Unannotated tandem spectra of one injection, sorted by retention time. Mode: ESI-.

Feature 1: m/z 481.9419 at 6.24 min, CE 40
(78.9592, 20)
(158.9261, 9)
(201.0715, 44)
(202.0788, 100)
(203.0870, 97)
(216.8599, 14)
(232.8561, 19)
(233.9521, 9)
(234.8713, 9)
(250.8663, 17)
(316.9880, 7)
(360.9799, 10)
(362.9976, 8)
(481.9423, 19)

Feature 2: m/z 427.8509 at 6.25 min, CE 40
(78.9592, 16)
(201.0714, 52)
(202.0788, 100)
(203.0870, 92)
(233.8547, 7)
(251.8629, 4)
(295.8113, 9)
(313.8196, 42)
(329.7042, 3)
(380.1326, 3)
(405.4556, 3)
(409.8391, 5)
(427.8510, 21)

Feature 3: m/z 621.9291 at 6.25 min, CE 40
(77.9049, 3)
(78.9596, 6)
(134.0481, 3)
(201.0718, 52)
(202.0788, 100)
(203.0510, 3)
(203.0873, 97)
(239.8596, 3)
(250.2058, 3)

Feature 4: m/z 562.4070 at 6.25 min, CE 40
(78.9591, 59)
(201.0712, 42)
(202.0788, 77)
(203.0870, 75)
(232.8557, 18)
(233.8539, 23)
(294.8118, 97)
(295.8096, 55)
(312.8217, 47)
(313.8201, 100)
(350.8988, 13)
(409.8423, 17)
(543.8986, 45)
(544.8961, 81)

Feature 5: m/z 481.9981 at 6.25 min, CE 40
(78.9591, 13)
(158.9259, 5)
(201.0715, 53)
(202.0788, 96)
(203.0870, 100)
(217.8574, 4)
(218.8583, 9)
(233.8542, 8)
(234.8520, 13)
(236.8675, 4)
(252.8626, 10)
(333.8866, 4)
(351.8969, 5)
(369.9067, 5)

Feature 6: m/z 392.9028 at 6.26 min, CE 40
(78.9593, 7)
(116.9292, 2)
(198.9054, 5)
(201.0715, 23)
(202.0788, 41)
(202.9770, 1)
(203.0512, 1)
(203.0872, 39)
(244.8663, 2)
(260.8615, 13)
(278.8720, 100)
(296.8826, 5)
(374.8940, 3)
(392.9047, 23)

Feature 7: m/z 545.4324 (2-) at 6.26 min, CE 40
(78.9592, 80)
(96.9702, 10)
(134.0478, 15)
(158.9255, 18)
(201.0716, 44)
(202.0788, 100)
(203.0872, 96)
(278.8723, 4)
(294.8155, 5)
(295.8103, 7)
(346.0553, 25)
(426.0242, 15)
(664.8553, 5)
(744.8247, 4)

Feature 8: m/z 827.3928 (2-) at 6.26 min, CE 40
(78.9593, 18)
(134.0474, 5)
(158.9253, 24)
(201.0709, 59)
(202.0788, 97)
(203.0869, 100)
(272.9585, 3)
(408.0149, 5)
(426.0205, 8)
(505.9900, 9)
(1408.9905, 4)

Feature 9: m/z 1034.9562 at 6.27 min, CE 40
(78.9590, 14)
(158.9263, 18)
(201.0715, 47)
(202.0788, 86)
(203.0869, 100)
(260.8594, 5)
(278.8720, 14)
(340.8291, 13)
(505.9865, 15)
(509.9533, 4)
(589.9149, 11)
(687.8931, 5)
(774.1329, 3)
(869.4741, 3)

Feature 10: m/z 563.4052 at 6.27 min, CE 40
(78.9591, 32)
(201.0714, 23)
(202.0788, 49)
(203.0869, 49)
(217.8596, 8)
(233.8538, 24)
(295.8096, 53)
(296.8082, 16)
(313.8203, 100)
(332.8854, 9)
(350.8987, 14)
(409.8437, 20)
(544.8964, 79)
(545.8976, 12)

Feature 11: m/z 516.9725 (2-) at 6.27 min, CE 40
(78.9591, 30)
(134.0478, 9)
(158.9262, 15)
(201.0717, 44)
(202.0788, 81)
(203.0869, 100)
(278.8719, 19)
(346.0525, 3)
(426.0197, 15)
(505.9879, 5)
(509.9504, 4)
(527.9577, 10)
(589.9099, 7)
(607.9274, 10)

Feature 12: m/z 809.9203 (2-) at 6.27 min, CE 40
(78.9592, 14)
(129.3779, 3)
(134.0474, 5)
(158.9250, 17)
(201.0712, 41)
(202.0788, 96)
(203.0873, 100)
(216.9449, 3)
(426.0232, 7)
(505.9917, 10)
(880.2250, 3)
(929.6439, 3)
(1090.8199, 4)
(1610.9535, 3)

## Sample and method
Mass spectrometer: Thermo Orbitrap Exploris 120
Preparation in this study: Cells extracted with cold 80% methanol, sonicated, dried under nitrogen and reconstituted. HILIC ( Atlantis Premier BEH Z-HILIC) on Orbitrap Exploris 120, negative ESI, m/z 70-1050, MS2 HCD.
Run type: pooled QC
Sample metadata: chromatography: HILIC; Atlantis Premier BEH Z-HILIC Column (2.1 × 100 mm, 1.7 μm); material: Colon
Study: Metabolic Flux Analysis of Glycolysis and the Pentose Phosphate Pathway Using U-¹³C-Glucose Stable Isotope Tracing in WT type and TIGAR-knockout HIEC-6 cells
